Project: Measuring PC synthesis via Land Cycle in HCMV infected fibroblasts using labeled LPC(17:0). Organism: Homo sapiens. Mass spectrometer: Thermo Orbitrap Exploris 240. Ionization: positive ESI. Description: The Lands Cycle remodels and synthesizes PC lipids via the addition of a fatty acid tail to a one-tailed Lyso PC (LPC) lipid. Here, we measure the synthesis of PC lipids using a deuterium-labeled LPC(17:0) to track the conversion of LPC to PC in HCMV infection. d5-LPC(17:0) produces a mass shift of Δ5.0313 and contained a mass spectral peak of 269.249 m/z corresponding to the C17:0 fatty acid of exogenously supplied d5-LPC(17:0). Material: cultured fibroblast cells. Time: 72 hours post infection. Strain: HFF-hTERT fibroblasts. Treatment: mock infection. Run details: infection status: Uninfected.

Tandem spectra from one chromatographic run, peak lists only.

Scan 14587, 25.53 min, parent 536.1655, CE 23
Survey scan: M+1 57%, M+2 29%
58.087	32
70.091	29
226.789	30
281.051	50
299.062	100
358.016	31
396.786	32
415.037	37
503.107	57
518.039	32

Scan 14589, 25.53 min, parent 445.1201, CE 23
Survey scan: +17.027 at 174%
64.602	33
91.288	32
124.385	36
132.958	35
144.543	42
161.386	35
224.370	39
359.028	100
425.360	40

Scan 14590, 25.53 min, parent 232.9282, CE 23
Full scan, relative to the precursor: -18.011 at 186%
57.051	41
88.978	51
202.066	100

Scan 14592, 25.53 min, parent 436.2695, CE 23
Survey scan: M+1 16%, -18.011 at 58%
55.988	72
77.102	80
109.040	85
130.907	100
163.940	71
179.210	73
201.090	77
293.197	89
359.263	74
370.322	83

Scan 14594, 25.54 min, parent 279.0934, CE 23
57.987	26
67.996	27
108.103	28
258.162	29
272.082	26
279.093	100

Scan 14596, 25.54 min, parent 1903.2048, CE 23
258.201	75
272.668	94
332.245	86
1206.851	100
1217.507	77
1238.306	80
1324.645	97
1488.391	81

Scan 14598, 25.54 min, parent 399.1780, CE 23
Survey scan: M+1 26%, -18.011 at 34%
51.983	2
53.698	2
59.280	2
76.327	2
88.335	3
94.621	2
95.903	2
97.233	2
132.592	3
399.178	100

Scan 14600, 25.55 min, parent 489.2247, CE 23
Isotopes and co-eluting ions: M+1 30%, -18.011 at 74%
60.947	7
78.933	8
92.018	6
460.964	7
489.225	100

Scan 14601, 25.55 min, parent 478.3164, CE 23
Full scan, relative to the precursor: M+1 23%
114.935	20
201.836	18
202.089	38
203.085	100
292.784	19

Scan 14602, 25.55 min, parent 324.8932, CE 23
60.992	91
113.899	100
248.848	78

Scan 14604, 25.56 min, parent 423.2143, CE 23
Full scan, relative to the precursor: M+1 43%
61.999	9
93.873	8
149.872	8
296.065	9
348.682	8
423.214	100

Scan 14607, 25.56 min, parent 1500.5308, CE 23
196.453	95
256.697	92
316.313	90
328.807	100

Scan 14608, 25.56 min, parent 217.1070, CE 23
155.071	32
202.089	30
207.260	16
217.109	100

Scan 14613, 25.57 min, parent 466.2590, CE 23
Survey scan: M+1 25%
75.089	91
126.065	92
228.940	100
360.860	93

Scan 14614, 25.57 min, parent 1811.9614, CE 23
152.883	92
154.030	96
174.717	95
180.260	92
183.734	91
307.287	97
483.101	97
597.908	96
658.122	100
1010.598	96

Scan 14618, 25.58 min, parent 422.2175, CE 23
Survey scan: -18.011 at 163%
63.075	50
67.085	53
94.863	49
202.066	100
361.754	56

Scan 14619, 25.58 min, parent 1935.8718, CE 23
281.814	80
481.609	92
641.110	100
1074.924	86
1281.384	92
1488.634	81

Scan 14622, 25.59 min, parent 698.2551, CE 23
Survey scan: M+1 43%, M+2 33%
80.948	65
107.967	52
112.140	60
139.944	54
167.991	47
186.987	61
239.096	100
295.103	68
355.914	53
369.123	79

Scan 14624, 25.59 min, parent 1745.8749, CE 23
159.774	83
169.089	96
178.277	79
219.647	82
263.076	86
271.477	92
295.411	100
738.645	96
1370.057	88
1560.951	99

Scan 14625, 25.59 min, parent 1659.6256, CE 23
240.915	95
261.576	96
270.259	83
274.899	86
354.969	90
380.781	85
683.973	87
847.750	99
1345.331	88
1379.806	100

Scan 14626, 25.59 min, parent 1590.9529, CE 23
195.202	63
200.607	73
202.089	100
212.044	60
239.959	71
773.848	65
780.937	74
1213.387	73
1358.714	76
1547.775	80

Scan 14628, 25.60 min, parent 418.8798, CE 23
95.003	66
217.067	100
311.237	65
350.891	84

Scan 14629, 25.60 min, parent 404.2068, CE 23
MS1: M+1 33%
88.978	100
107.017	70
175.919	75
209.038	72
231.946	66
243.227	69
369.420	75

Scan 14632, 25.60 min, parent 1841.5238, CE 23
162.531	78
403.028	74
580.896	100
802.609	97
859.233	100

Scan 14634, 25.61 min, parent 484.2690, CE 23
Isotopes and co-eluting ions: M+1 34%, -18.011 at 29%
130.911	100
154.817	80
220.956	76
293.713	76
306.861	81
371.865	76

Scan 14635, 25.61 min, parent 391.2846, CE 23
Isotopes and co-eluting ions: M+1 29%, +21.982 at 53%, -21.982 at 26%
54.931	84
67.949	81
88.978	98
136.891	100
156.024	87
161.072	93
277.242	82
359.810	87
369.378	85
372.741	97

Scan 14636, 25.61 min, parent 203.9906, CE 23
55.025	12
90.011	14
127.045	14
203.990	100

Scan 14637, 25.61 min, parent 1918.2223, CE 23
202.089	100
223.498	53
265.997	56
427.281	58
487.927	58
515.986	64
790.523	52
1466.900	56
1562.261	61
1764.978	59

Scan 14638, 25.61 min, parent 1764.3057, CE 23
190.510	100
241.249	79
439.885	84
1043.433	85
1488.604	92

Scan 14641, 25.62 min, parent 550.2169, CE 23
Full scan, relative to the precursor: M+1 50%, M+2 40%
244.894	88
405.707	88
432.961	83
444.525	99
526.295	100

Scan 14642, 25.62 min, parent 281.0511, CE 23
60.044	66
87.884	68
88.978	66
94.988	55
139.135	58
202.066	100
258.769	58
281.051	99

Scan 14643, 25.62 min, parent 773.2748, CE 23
107.967	100
148.886	55
152.835	47
350.762	50
428.784	53
749.507	52

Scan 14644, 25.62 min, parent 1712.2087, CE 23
151.114	89
217.627	96
240.338	100
346.414	86
552.985	92
1014.918	93
1082.390	87
1413.026	88
1456.313	91
1707.127	98

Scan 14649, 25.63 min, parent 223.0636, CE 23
71.059	12
170.183	11
171.204	12
223.064	100

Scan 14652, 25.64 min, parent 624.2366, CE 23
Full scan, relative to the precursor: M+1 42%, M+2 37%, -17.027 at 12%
65.992	69
165.146	80
239.097	83
404.363	77
603.579	100

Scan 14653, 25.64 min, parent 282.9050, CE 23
93.947	88
128.135	99
233.236	100

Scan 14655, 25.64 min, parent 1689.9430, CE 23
163.514	74
276.147	80
584.238	98
603.272	100
1238.761	98
1337.872	78

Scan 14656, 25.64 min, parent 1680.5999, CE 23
197.961	55
202.089	100
299.729	58
318.499	58
482.180	56
592.040	65
814.751	60
883.368	64
1611.782	68

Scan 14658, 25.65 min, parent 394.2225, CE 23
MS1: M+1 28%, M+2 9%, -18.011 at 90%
103.937	81
183.908	100
278.744	85
331.993	98
354.419	82

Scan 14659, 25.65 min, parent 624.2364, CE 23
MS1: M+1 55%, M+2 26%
86.912	82
140.181	100
253.289	98
353.181	93

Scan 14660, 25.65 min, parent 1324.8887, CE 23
185.371	100
228.937	83
241.423	82
486.680	76
529.501	78

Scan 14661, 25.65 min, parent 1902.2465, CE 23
272.152	84
461.659	78
986.740	100
1482.891	89
1597.754	89

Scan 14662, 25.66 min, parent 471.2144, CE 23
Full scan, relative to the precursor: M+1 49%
112.531	19
115.303	18
138.338	19
154.769	21
203.499	17
226.525	16
234.100	20
243.699	18
262.984	18
471.215	100

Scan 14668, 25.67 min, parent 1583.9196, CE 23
173.592	80
264.072	72
334.873	81
514.712	76
658.888	77
884.538	100
903.403	79

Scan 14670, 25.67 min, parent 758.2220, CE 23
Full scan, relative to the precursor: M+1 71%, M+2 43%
149.045	14
239.095	26
281.051	26
299.062	100
341.019	14
355.070	41
359.029	38
415.037	47
429.088	55
503.108	57

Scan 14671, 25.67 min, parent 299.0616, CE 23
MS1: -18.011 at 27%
65.914	48
103.132	56
137.962	49
140.905	54
189.999	51
270.230	45
299.061	100

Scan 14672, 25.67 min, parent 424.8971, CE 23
90.097	90
145.145	90
191.230	95
228.937	100
258.146	95
402.971	98

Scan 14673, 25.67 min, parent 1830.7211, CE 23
179.073	85
219.044	78
219.433	83
230.288	73
247.969	84
299.072	88
312.705	93
387.072	75
624.738	98
1579.050	100

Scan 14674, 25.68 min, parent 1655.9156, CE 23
175.506	90
184.292	81
234.235	84
327.202	80
364.471	93
417.886	81
423.152	80
1260.767	98
1280.289	90
1431.228	100

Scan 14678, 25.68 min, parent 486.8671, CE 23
60.735	100
63.297	81
78.318	92
92.769	99
94.698	89
139.413	89
172.232	86
188.911	85

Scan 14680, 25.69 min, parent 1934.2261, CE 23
178.099	82
203.639	82
228.212	79
525.041	83
558.558	88
567.710	82
682.857	100
764.244	94
1292.614	94

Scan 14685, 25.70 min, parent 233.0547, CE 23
190.022	13
233.054	100

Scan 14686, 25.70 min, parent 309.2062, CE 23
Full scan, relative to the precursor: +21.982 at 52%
50.202	100
59.111	89
76.208	86
76.732	91
110.704	96
129.123	94
204.728	88
211.613	83
235.408	83
242.070	85

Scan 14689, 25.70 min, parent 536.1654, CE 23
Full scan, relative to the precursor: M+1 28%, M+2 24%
99.093	25
116.948	24
233.224	26
281.050	40
299.061	100
393.281	28
415.037	33
503.106	32

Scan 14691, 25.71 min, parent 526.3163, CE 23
122.992	81
206.802	74
211.749	69
329.982	78
340.672	80
344.788	100
376.039	87
508.392	76

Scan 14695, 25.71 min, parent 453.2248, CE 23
50.913	39
58.946	35
58.983	37
97.057	46
103.850	34
129.837	36
176.156	36
179.810	37
306.132	34
453.224	100

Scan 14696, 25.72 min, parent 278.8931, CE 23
67.987	98
126.976	100
151.869	91

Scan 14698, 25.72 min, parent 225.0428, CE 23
57.053	20
105.144	19
225.043	100

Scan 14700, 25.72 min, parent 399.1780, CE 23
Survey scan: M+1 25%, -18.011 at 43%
55.701	3
70.548	2
75.482	2
83.766	2
86.844	3
93.377	2
98.693	3
164.472	2
187.750	3
399.178	100

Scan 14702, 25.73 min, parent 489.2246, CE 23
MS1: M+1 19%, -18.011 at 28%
126.912	6
140.185	9
398.941	7
489.225	100

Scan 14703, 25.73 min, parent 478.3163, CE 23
53.919	100
54.946	81
79.014	83
87.896	75

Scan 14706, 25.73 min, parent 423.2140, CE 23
136.054	7
188.243	6
191.985	7
238.835	7
279.024	7
321.396	7
373.977	7
423.214	100

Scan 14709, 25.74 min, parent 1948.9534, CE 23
207.544	83
276.524	75
392.680	94
523.948	92
953.343	100

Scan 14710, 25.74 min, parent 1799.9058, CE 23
178.523	84
192.384	93
230.710	80
236.013	78
305.804	88
522.015	100

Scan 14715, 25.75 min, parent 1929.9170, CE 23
238.607	89
252.355	79
259.422	82
264.713	73
282.817	91
320.467	74
738.792	100
841.660	96
929.625	96

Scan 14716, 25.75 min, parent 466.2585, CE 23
52.357	84
55.445	88
60.068	84
66.537	86
72.161	79
96.570	86
98.212	100
102.380	88
279.555	79
336.160	94

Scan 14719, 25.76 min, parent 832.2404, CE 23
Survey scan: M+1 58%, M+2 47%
221.084	14
239.095	17
281.050	13
299.062	34
325.867	12
355.070	100
415.037	20
429.090	21
503.107	11
671.553	9

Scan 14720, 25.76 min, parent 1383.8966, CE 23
213.848	94
622.681	96
902.777	85
971.807	89
976.513	96
997.811	79
1185.411	90
1192.428	97
1255.677	100

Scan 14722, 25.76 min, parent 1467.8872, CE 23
202.089	100
285.754	55
312.268	69
358.260	54
617.262	58
804.776	65
966.895	65
1002.734	55
1431.801	59

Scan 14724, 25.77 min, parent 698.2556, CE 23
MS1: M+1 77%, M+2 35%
107.012	64
156.970	71
239.095	99
266.305	59
295.102	100
299.063	70
322.174	68
369.122	95
374.867	61
650.322	64

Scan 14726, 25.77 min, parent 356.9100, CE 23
73.908	82
84.110	100
115.932	86
187.201	86
224.056	96
278.292	93

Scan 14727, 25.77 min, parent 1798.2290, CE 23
171.651	87
174.087	92
239.629	78
306.702	76
393.576	100
568.206	89
569.150	97
881.430	83
1176.001	91

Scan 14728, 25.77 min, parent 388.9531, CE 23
120.989	49
136.172	51
153.966	50
196.172	49
202.089	100
203.222	47
317.247	51
337.843	55
370.329	53

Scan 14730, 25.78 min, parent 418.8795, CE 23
64.007	85
84.935	83
108.112	96
123.943	100
180.192	81
214.081	87
399.027	92

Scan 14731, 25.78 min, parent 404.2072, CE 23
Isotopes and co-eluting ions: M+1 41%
64.018	93
77.954	90
83.022	84
141.025	100
143.978	92

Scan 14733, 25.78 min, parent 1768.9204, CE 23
160.856	55
180.578	51
202.089	100
246.795	60
261.820	55
538.381	55
568.698	63
949.836	61

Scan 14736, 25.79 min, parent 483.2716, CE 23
56.021	89
59.892	95
88.941	83
134.962	100
150.022	89
236.910	94
404.861	89

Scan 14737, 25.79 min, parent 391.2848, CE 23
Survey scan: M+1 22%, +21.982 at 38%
89.975	85
91.939	91
99.076	96
228.939	88
311.123	93
377.195	100

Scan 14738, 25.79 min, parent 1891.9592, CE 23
196.152	100
324.869	92
464.080	90
573.424	82

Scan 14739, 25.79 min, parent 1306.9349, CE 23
202.066	100
530.505	66
620.969	70
650.277	71
769.038	74
800.953	86

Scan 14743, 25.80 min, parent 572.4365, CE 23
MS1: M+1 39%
85.348	83
94.439	93
105.458	81
196.353	100
251.707	89
374.925	82

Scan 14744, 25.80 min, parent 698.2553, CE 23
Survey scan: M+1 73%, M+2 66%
80.948	100
108.895	71
176.053	66
502.324	69

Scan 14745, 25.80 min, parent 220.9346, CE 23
57.081	19
80.085	15
90.976	100

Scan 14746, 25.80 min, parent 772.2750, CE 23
107.967	100
197.250	55
205.045	47
231.812	56
474.802	57
595.874	51
597.662	53
618.775	54
704.183	49

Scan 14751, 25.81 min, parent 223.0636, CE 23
52.994	16
71.080	15
164.018	16
205.114	17
223.064	100

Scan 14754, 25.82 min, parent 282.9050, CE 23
52.318	86
59.239	96
70.833	89
77.668	100
81.733	99
88.123	93
104.804	93
193.575	89

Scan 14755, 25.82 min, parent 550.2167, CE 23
63.077	97
87.067	97
88.031	74
95.992	78
102.965	78
210.265	100
288.121	88
288.685	85
348.163	88
478.042	86

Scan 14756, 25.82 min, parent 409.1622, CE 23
115.982	27
146.020	27
304.116	28
409.162	100

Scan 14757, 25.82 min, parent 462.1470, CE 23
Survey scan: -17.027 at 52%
53.490	89
87.966	82
121.306	95
216.413	100

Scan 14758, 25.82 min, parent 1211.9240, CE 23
152.960	52
202.089	100
412.987	53
575.863	51
769.737	54
849.385	44
897.481	49
938.424	58

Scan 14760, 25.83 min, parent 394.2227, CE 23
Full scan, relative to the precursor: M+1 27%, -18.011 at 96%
67.796	83
68.354	82
79.200	100
80.906	86
99.403	88
145.180	87
154.247	85
160.243	87

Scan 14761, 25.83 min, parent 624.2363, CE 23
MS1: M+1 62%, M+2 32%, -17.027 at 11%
96.868	61
108.094	71
171.056	62
220.003	64
295.104	100
324.089	59
484.328	79

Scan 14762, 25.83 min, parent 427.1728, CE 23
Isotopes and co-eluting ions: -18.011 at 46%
57.912	23
67.998	21
83.054	21
111.957	20
427.172	100

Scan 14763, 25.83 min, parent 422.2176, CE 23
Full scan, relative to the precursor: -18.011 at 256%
60.946	100
81.034	90
103.049	86
189.988	100
194.985	93
212.817	99
244.735	86

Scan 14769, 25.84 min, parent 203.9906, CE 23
104.880	12
106.854	11
203.990	100

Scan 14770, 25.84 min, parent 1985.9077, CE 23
189.092	76
263.828	81
529.883	79
589.362	80
992.328	94
1739.117	100

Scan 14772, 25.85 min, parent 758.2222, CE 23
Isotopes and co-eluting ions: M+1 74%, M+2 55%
167.056	14
221.084	13
239.095	18
281.051	29
299.062	100
355.070	44
359.028	41
415.038	29
429.088	52
503.107	69

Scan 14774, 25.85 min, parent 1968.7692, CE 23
242.717	84
273.841	85
282.311	87
316.611	73
565.577	70
882.213	73
908.795	100
1436.916	79
1557.850	79
1755.695	83

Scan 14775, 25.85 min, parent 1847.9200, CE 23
196.203	88
222.327	81
337.292	87
346.351	99
422.326	100
459.617	92
537.932	94

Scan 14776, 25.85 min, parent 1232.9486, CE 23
201.126	86
255.010	67
366.172	74
366.206	78
373.928	73
385.757	82
838.176	77
941.225	78
1091.649	100
